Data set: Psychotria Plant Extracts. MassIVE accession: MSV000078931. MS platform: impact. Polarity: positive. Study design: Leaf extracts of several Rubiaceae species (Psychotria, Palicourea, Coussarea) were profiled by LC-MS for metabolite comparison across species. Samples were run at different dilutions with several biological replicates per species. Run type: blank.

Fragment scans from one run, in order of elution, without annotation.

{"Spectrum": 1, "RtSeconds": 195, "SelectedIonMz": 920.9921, "MZ": [176.975,229.918,236.958,247.928,271.951,316.261,320.906,321.930,341.937,350.962,433.943,444.021,451.960,453.938,454.934,459.068,472.943,523.946,543.948,545.967,563.970,565.965,584.983,677.976,691.156,789.992,790.095,790.994], "ab": [8,11,9,8,8,7,10,22,13,10,10,7,12,23,9,8,9,8,11,21,8,39,7,88,9,100,7,29]}

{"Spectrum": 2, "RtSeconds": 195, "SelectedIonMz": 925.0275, "MZ": [321.932,677.974,789.990,790.991,922.011,923.011], "ab": [6,9,16,6,100,34]}

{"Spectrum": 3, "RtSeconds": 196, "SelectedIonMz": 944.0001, "MZ": [148.861,195.093,297.945,332.869,371.382,379.872,386.472,414.723,426.959,433.486,454.907,498.476,498.969,507.990,549.734,550.775,579.550,600.853,611.940,658.554,673.893,677.984,789.979,790.662,811.947,821.776,902.005,922.043], "ab": [58,51,72,74,61,51,74,43,51,53,51,46,39,54,49,36,47,75,54,66,55,46,39,45,53,41,57,100]}

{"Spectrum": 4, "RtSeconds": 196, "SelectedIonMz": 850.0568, "MZ": [237.089,237.947,287.988,331.030,339.962,348.235,360.006,421.969,428.898,431.913,441.433,451.944,466.961,563.969,564.645,568.962,583.986,650.813,675.960,677.038,694.000,694.981,697.974,805.715,807.733,808.010,808.971,809.036], "ab": [21,17,15,24,16,20,14,23,14,19,15,13,17,20,29,22,14,21,41,24,15,22,16,18,19,100,20,18]}

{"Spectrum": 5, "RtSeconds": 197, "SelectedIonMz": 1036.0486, "MZ": [115.036,131.004,149.014,353.379,390.859,393.851,413.123,431.181,493.905,519.403,526.509,526.672,527.001,527.490,528.990,531.993,533.518,543.972,602.142,750.271,759.726,769.053,796.898,833.365,921.987,922.061,923.621,943.975], "ab": [77,83,47,46,42,41,64,38,44,42,92,44,100,49,38,54,45,41,41,57,44,46,44,45,68,49,44,58]}

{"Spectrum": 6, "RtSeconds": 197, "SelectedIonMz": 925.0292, "MZ": [247.931,565.970,677.974,789.991,921.700,922.007,923.010], "ab": [6,5,9,13,4,100,43]}

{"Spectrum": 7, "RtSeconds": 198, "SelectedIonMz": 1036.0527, "MZ": [113.110,114.113,115.038,131.008,133.006,134.995,329.258,476.549,501.190,526.501,526.997,528.496,533.532,536.022,540.885,582.818,664.717,677.960,734.873,740.462,811.589,877.633,921.985,922.999,924.026,943.995,944.980,946.017], "ab": [32,23,35,26,34,28,23,29,30,100,26,24,44,28,23,22,24,22,27,29,30,23,24,50,23,46,31,26]}

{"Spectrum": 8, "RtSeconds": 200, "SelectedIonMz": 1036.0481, "MZ": [115.045,131.019,154.024,187.065,317.945,512.090,526.507,589.095,650.818,732.857,765.783,767.723,791.463,809.017,814.478,861.884,868.828,921.420,922.008,922.051,923.004,924.032,925.527,943.978,944.021,944.111,944.949,947.030], "ab": [100,49,22,38,43,37,63,27,35,32,23,18,40,24,31,31,34,28,66,45,20,33,20,85,81,19,34,19]}

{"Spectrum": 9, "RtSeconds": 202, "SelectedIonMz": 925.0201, "MZ": [565.963,677.974,789.995,922.006,923.011], "ab": [6,11,10,100,38]}

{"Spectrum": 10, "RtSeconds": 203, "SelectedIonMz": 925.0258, "MZ": [565.962,677.972,789.991,922.013,923.010], "ab": [8,14,14,100,27]}

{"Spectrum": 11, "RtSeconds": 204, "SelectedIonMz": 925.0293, "MZ": [321.923,565.962,677.974,789.993,922.009,923.013], "ab": [5,5,7,16,100,35]}

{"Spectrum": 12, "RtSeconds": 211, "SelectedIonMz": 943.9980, "MZ": [250.166,287.859,305.140,329.283,386.468,396.101,438.814,448.039,460.493,541.783,545.951,575.780,597.764,601.731,632.762,652.860,677.131,706.148,769.985,772.954,790.023,811.481,837.327,902.038,902.989,921.993,941.489,943.987], "ab": [19,26,21,28,26,21,18,16,34,19,18,21,18,21,16,19,18,19,20,19,17,28,16,28,22,18,19,100]}

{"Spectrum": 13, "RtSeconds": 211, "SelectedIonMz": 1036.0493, "MZ": [117.105,385.217,397.080,478.022,517.499,520.115,526.514,526.987,527.037,527.480,527.979,528.496,529.031,536.533,542.900,685.411,779.825,792.397,799.883,816.961,868.739,922.020,941.641,943.986,944.630,944.954,945.006,946.087], "ab": [15,16,18,19,32,18,100,27,29,20,7,19,21,18,17,13,12,17,9,21,19,25,17,65,14,17,34,13]}

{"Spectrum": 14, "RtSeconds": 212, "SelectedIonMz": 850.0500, "MZ": [116.024,173.998,193.990,233.133,254.967,319.917,339.935,383.036,383.936,429.962,431.933,449.177,460.993,471.846,503.952,523.964,543.949,546.709,564.016,573.986,583.971,655.979,656.996,695.982,704.932,807.997,808.993,809.998], "ab": [21,25,24,33,21,25,24,22,21,25,20,21,24,24,23,37,20,22,28,21,24,28,22,23,20,100,33,35]}

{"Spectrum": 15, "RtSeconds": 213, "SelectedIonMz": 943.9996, "MZ": [277.122,322.868,396.470,411.430,420.723,449.903,456.296,475.806,480.493,497.698,498.991,516.992,541.232,541.890,565.961,589.660,627.821,641.816,657.757,678.006,702.044,813.876,902.033,903.103,914.545,919.843,920.924,921.999], "ab": [65,100,79,97,97,49,47,60,65,70,61,75,49,46,46,35,49,42,56,53,46,40,40,42,35,46,51,37]}

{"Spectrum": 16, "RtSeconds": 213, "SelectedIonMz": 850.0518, "MZ": [173.996,236.960,245.934,248.927,271.813,298.712,319.928,321.925,324.372,338.891,409.934,451.954,543.972,555.015,583.971,600.151,620.848,631.811,643.986,653.542,675.987,695.951,789.985,807.996,808.077,808.507,808.995,809.090], "ab": [32,36,29,36,35,36,32,30,35,52,33,39,30,34,39,35,27,34,35,43,49,40,41,100,40,28,38,49]}

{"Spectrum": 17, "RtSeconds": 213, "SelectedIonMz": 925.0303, "MZ": [565.963,677.976,789.987,922.008,923.011], "ab": [5,11,14,100,37]}

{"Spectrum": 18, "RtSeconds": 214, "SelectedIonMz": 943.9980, "MZ": [135.001,219.099,256.938,306.988,320.940,388.984,396.739,411.805,433.481,434.759,435.057,501.016,507.505,545.956,565.951,569.736,602.850,637.256,661.928,736.740,767.397,819.045,883.006,901.997,903.037,903.091,922.018,943.989], "ab": [44,31,22,39,34,42,38,19,36,14,17,38,28,44,36,21,14,10,24,13,24,33,25,21,26,13,36,100]}

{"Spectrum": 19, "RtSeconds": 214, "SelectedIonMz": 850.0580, "MZ": [215.972,225.936,246.981,299.924,319.924,386.914,411.959,412.177,434.966,450.929,475.949,490.394,542.942,543.958,554.007,563.971,571.999,622.814,635.975,664.922,675.957,676.007,676.965,693.999,702.756,808.003,808.075,809.967], "ab": [28,20,20,19,13,20,17,14,16,26,22,20,25,48,18,40,17,34,18,24,21,14,15,15,15,100,21,18]}

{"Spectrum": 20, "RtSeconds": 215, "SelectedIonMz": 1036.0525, "MZ": [100.076,115.040,200.777,379.193,408.890,517.961,520.719,526.495,527.247,531.602,559.831,579.219,653.583,685.385,693.721,701.886,780.842,871.587,921.939,922.020,924.228,924.697,943.990,944.983,947.826,948.991], "ab": [35,43,13,34,27,48,27,42,15,36,24,25,30,30,54,17,25,50,23,42,5,11,100,65,23,20]}

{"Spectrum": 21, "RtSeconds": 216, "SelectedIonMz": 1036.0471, "MZ": [115.036,158.971,175.040,385.862,429.847,450.038,490.483,524.869,526.509,526.987,535.510,629.697,670.838,677.981,736.687,740.684,741.860,773.995,776.799,810.790,867.690,921.985,922.027,922.151,927.738,943.993,945.009,945.053], "ab": [53,41,34,55,27,53,50,40,64,33,72,28,31,30,33,26,38,49,29,34,27,55,28,42,22,100,86,37]}

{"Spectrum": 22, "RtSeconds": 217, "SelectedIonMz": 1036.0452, "MZ": [112.987,115.032,136.007,151.040,168.981,262.997,337.953,436.237,526.503,526.991,527.042,531.938,533.500,535.515,604.811,629.887,688.745,772.086,789.364,789.968,794.337,811.000,911.412,922.000,943.955,944.015,944.976,1015.983], "ab": [32,38,33,27,34,30,36,19,96,38,34,41,16,33,22,30,18,20,18,29,43,25,16,33,22,100,30,20]}

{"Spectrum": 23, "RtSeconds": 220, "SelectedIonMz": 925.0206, "MZ": [565.967,677.981,789.988,790.987,922.008,923.012], "ab": [5,10,9,4,100,34]}

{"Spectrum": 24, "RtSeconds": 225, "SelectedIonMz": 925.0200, "MZ": [321.927,453.957,565.959,677.970,789.984,790.995,922.011,923.014], "ab": [6,4,6,8,11,5,100,32]}

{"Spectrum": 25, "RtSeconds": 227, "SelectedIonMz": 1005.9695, "MZ": [135.002,161.016,203.056,232.918,360.097,377.889,413.957,436.408,509.903,545.910,595.926,612.762,647.431,685.917,687.148,697.486,729.466,738.747,783.660,790.976,838.221,902.010,904.767,922.031,943.029,943.909,943.984,1005.956], "ab": [26,31,26,27,28,39,16,32,22,41,23,25,39,41,27,16,37,48,33,26,23,29,34,15,38,19,81,100]}

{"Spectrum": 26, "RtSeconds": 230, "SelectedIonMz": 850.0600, "MZ": [248.905,274.062,275.937,339.954,341.950,432.943,438.714,451.978,489.958,496.939,515.970,523.944,543.939,544.938,583.971,602.088,609.858,643.820,655.946,671.394,675.976,676.706,676.950,691.736,738.779,808.003,808.168,809.015], "ab": [16,13,16,22,15,14,14,19,18,23,18,14,23,14,19,17,20,14,21,20,41,18,17,20,17,100,14,19]}

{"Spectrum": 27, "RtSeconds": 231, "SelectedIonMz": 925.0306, "MZ": [565.967,677.974,789.988,790.984,922.010,923.010], "ab": [9,11,12,5,100,35]}

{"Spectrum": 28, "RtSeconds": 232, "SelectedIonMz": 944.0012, "MZ": [109.032,282.887,326.063,341.972,344.671,350.952,407.865,411.919,439.945,453.935,490.743,519.838,538.850,565.966,575.509,596.894,657.997,677.976,775.424,780.810,797.836,825.672,836.050,838.855,896.942,908.837,922.006,943.989], "ab": [31,22,13,29,24,15,26,31,22,13,16,16,25,26,22,24,27,20,23,19,15,21,13,17,36,18,23,100]}

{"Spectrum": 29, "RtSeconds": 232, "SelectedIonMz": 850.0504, "MZ": [173.008,236.960,245.925,271.069,276.245,299.927,300.924,317.934,324.975,340.927,388.976,408.999,451.942,460.963,466.780,481.991,563.936,576.306,627.716,648.936,675.969,682.331,800.008,805.144,805.206,806.178,807.996,809.006], "ab": [18,14,27,20,19,22,14,14,19,12,17,16,13,14,20,15,12,14,12,12,14,14,14,24,12,26,100,19]}

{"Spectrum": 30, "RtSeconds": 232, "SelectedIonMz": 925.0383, "MZ": [247.935,453.938,565.961,677.974,678.971,789.999,922.010,923.018], "ab": [5,4,8,9,5,19,100,33]}

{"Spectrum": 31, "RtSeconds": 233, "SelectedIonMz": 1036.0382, "MZ": [112.991,131.005,175.026,222.987,251.073,312.954,522.738,526.503,526.990,527.522,528.519,535.999,677.970,687.873,774.272,789.979,806.805,852.305,873.034,922.030,922.967,931.045,943.975,944.087,944.965,945.001,1013.967], "ab": [30,25,32,50,32,25,22,80,47,32,30,20,14,19,28,26,16,11,13,30,23,28,100,38,22,24,19]}

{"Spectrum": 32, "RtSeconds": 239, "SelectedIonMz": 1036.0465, "MZ": [115.038,144.001,165.061,246.047,326.933,359.040,363.064,397.124,424.458,442.474,450.118,480.484,496.354,526.510,527.005,528.496,535.515,651.117,688.609,715.913,723.533,875.682,922.011,922.187,923.022,943.962,944.008,945.019], "ab": [44,53,43,67,47,42,45,44,38,56,42,43,43,100,55,40,39,35,40,37,41,37,92,37,48,41,71,39]}

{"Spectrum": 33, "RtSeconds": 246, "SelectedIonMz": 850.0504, "MZ": [135.004,155.001,157.954,251.976,256.964,299.927,309.975,317.934,350.948,380.924,414.285,451.944,498.885,516.983,530.699,544.952,563.968,573.281,600.117,636.839,655.954,675.977,689.027,694.003,701.169,808.000,808.185,809.006], "ab": [16,14,18,18,17,14,14,16,14,13,15,14,19,16,17,14,16,13,14,19,26,33,15,14,14,100,16,20]}

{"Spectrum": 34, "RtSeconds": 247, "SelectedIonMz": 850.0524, "MZ": [152.998,153.982,175.989,327.981,328.064,344.941,348.034,362.912,431.966,444.948,471.971,524.121,543.948,544.000,563.978,564.943,609.917,647.415,652.464,655.969,657.716,681.737,698.984,807.996,808.898,809.009,810.036,837.840], "ab": [27,19,31,22,28,38,24,30,18,19,23,19,24,24,21,22,22,32,25,23,20,18,21,100,23,23,36,18]}

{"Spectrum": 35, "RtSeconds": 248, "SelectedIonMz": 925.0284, "MZ": [453.945,565.966,657.972,677.971,789.995,790.983,922.010,923.013], "ab": [5,8,5,14,11,4,100,38]}

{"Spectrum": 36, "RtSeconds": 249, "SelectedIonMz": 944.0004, "MZ": [170.964,315.957,348.982,365.023,433.527,451.487,451.999,489.509,492.782,498.494,499.009,512.004,527.856,540.903,543.415,566.235,568.250,589.057,657.956,663.307,677.981,704.615,747.993,790.007,901.994,902.034,903.002,944.008], "ab": [46,51,57,49,67,53,87,50,45,58,54,59,45,45,63,55,59,53,57,100,51,46,45,47,62,66,58,68]}

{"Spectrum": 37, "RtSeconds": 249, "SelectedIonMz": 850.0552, "MZ": [153.980,161.028,171.998,194.993,287.019,291.229,313.940,317.938,319.939,337.090,338.924,411.931,439.978,451.932,471.963,497.090,543.977,563.946,606.016,644.032,655.988,676.991,693.942,695.999,787.972,807.996,808.057,809.009], "ab": [18,20,21,22,19,16,17,15,18,17,22,25,24,21,18,16,16,24,32,22,16,21,16,17,19,100,34,29]}

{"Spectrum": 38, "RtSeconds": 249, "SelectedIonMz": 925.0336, "MZ": [453.944,565.958,677.980,789.988,922.007,923.008], "ab": [5,7,11,14,100,38]}

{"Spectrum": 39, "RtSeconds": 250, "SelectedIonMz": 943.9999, "MZ": [158.954,199.097,296.045,299.934,321.917,333.163,342.395,369.100,379.930,400.391,413.261,424.487,442.474,476.692,480.506,498.494,498.525,500.469,507.498,512.815,545.961,612.747,768.545,788.978,862.399,882.007,898.337,902.332], "ab": [63,61,98,63,65,61,76,70,81,74,61,78,100,91,83,61,67,74,70,52,83,69,85,72,57,54,67,61]}

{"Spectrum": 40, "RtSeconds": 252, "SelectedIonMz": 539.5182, "MZ": [96.020,184.950,188.918,209.957,229.947,241.995,253.856,283.956,289.195,312.967,324.372,359.251,368.446,369.907,370.845,385.439,386.475,424.474,428.869,433.933,451.944,453.939,454.936,463.307,527.435,531.621], "ab": [63,72,81,63,20,80,22,57,20,70,31,63,69,80,83,70,100,78,59,57,37,44,94,57,24,69]}

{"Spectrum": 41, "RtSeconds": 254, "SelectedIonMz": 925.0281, "MZ": [321.930,565.951,677.975,789.993,922.008,923.014], "ab": [6,7,8,14,100,34]}

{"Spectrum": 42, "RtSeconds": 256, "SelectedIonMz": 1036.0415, "MZ": [226.948,301.906,453.948,514.800,526.497,526.992,574.072,578.386,611.806,653.848,764.952,777.831,789.772,811.873,822.073,837.967,884.734,897.073,902.105,911.022,914.852,922.028,923.018,928.927,943.903,943.995,944.056,944.979], "ab": [39,22,16,27,100,32,29,28,31,30,27,18,22,16,30,14,19,27,20,44,29,19,32,16,26,69,16,21]}

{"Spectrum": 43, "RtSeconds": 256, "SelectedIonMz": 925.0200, "MZ": [229.922,565.969,677.976,789.989,791.003,922.010,923.017], "ab": [4,8,8,12,5,100,34]}

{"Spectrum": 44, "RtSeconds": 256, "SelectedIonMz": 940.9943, "MZ": [127.042,223.103,250.169,366.874,386.957,388.411,507.506,507.954,509.171,566.927,571.077,606.795,611.083,628.534,669.848,701.902,721.740,747.563,790.018,813.575,856.395,902.015], "ab": [84,88,88,56,24,68,96,60,68,42,42,58,56,10,100,64,66,66,88,54,62,56]}

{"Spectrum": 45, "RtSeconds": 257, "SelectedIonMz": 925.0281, "MZ": [565.956,677.979,789.987,790.990,922.008,923.015], "ab": [6,8,11,4,100,31]}

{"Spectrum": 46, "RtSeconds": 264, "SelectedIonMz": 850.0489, "MZ": [128.871,197.141,225.933,254.974,305.906,379.942,388.980,440.985,442.018,445.112,500.914,501.783,555.981,563.998,616.734,636.011,655.982,656.063,675.992,695.978,698.022,745.627,805.144,808.000,809.079,809.946,809.985,850.058], "ab": [27,19,22,27,21,27,19,18,19,23,19,26,28,24,22,19,23,19,25,20,25,19,19,100,21,22,21,19]}

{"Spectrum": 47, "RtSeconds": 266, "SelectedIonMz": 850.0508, "MZ": [153.990,227.008,243.006,302.137,319.935,329.673,340.960,408.991,422.148,431.950,489.786,495.676,510.991,527.128,532.769,543.986,547.003,584.953,608.488,619.827,635.970,658.732,665.851,694.015,808.008,808.989,811.997,827.165], "ab": [23,25,25,28,26,22,32,27,26,27,20,21,22,23,20,27,21,25,31,23,25,22,26,20,100,27,22,23]}

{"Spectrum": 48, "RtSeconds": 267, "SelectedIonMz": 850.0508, "MZ": [175.994,184.961,225.933,227.984,236.874,318.989,339.950,432.247,457.227,508.766,522.742,523.880,541.978,552.060,588.878,628.868,635.027,655.961,659.106,675.635,675.983,676.965,677.006,694.031,770.250,785.767,805.285,808.002], "ab": [28,31,27,42,32,42,34,38,33,29,47,37,37,26,29,27,30,27,39,29,32,30,57,28,40,28,28,100]}

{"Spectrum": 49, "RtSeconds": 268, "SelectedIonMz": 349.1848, "MZ": [116.961,132.880,149.009,149.027,169.017,171.850,172.892,199.060,236.926,247.090,318.111,349.181], "ab": [20,24,38,16,25,10,27,21,16,29,30,100]}

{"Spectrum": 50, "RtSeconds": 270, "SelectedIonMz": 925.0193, "MZ": [677.974,789.987,922.011,923.009], "ab": [6,11,100,27]}

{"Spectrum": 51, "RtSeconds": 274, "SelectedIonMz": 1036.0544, "MZ": [98.978,115.039,131.003,218.943,223.043,285.753,424.470,440.835,526.506,527.042,528.020,530.057,601.917,631.106,666.581,723.859,758.623,766.113,776.999,796.785,852.003,915.930,922.006,943.999,944.948,977.964,982.688,999.278], "ab": [52,41,33,40,38,15,45,48,57,78,43,21,29,53,22,15,19,27,38,21,27,36,40,100,37,35,24,23]}
